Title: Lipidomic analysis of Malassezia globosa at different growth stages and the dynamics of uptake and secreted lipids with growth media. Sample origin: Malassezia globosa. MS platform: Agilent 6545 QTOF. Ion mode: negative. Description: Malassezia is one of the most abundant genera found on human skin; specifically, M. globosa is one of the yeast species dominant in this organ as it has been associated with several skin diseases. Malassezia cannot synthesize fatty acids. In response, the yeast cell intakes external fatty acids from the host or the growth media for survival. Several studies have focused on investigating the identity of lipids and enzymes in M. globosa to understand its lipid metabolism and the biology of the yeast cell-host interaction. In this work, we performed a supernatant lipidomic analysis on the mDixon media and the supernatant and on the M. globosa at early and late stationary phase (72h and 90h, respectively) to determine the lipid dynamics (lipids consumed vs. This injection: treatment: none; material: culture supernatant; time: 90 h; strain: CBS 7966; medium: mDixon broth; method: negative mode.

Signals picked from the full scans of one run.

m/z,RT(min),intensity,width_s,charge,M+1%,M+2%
486.313,26.98,3.4e4,19,-,-,-
485.317,27.02,5.1e3,18,-,-,-
417.323,27.03,3.6e3,21,-,-,-
489.315,27.05,6.0e3,20,-,-,-
143.901,27.07,2.7e3,22,-,-,-
116.928,27.08,2.5e3,25,-,-,-
429.304,27.09,2.9e3,17,1,36,-
515.323,27.10,7.6e3,14,-,-,-
531.318,27.10,3.3e3,15,1,50,-
460.314,27.11,6.0e3,16,-,-,-
516.324,27.12,3.0e3,20,-,-,-
461.311,27.13,1.1e4,16,1,35,-
132.923,27.13,5.2e3,27,-,-,-
514.326,27.13,5.3e3,19,-,-,-
103.002,27.13,2.9e3,11,-,-,-
115.921,27.15,6.7e3,27,-,-,-
104.997,27.22,6.2e3,27,-,-,-
104.001,27.24,3.9e3,14,-,-,-
130.017,27.25,4.7e3,39,-,-,-
149.004,27.25,3.4e3,20,-,-,-
204.017,27.27,3.3e3,30,-,-,-
175.003,27.27,3.0e3,24,-,-,-
159.009,27.28,9.1e3,34,-,-,-
148.008,27.28,2.8e3,7,-,-,-
158.012,27.30,7.1e3,34,-,-,-
131.014,27.31,6.1e3,39,-,-,-
174.007,27.32,2.9e3,6,-,-,-
205.014,27.34,4.0e3,35,-,-,-
202.019,27.34,2.9e3,32,-,-,-
132.013,27.38,4.2e3,35,-,-,-
133.009,27.39,6.7e3,47,-,-,-
203.017,27.44,3.1e3,28,-,-,-
176.020,27.48,2.7e3,24,-,-,-
177.017,27.74,2.6e3,3,-,-,-
125.900,27.79,4.4e3,22,-,-,-
966.001,28.31,9.6e4,104,-,-,-
134.009,28.47,3.3e3,45,-,-,-
179.013,28.53,2.7e3,11,-,-,-
153.016,28.65,2.6e3,4,-,-,-
135.005,28.69,3.9e3,62,-,-,-
168.836,28.69,2.5e3,9,-,-,-
172.831,28.78,2.6e3,2,-,-,-
170.833,29.22,2.6e3,18,-,-,-
968.005,29.25,3.9e3,104,-,-,-
967.003,29.31,2.1e4,104,-,-,-
1033.988,29.97,7.5e4,60,-,-,-
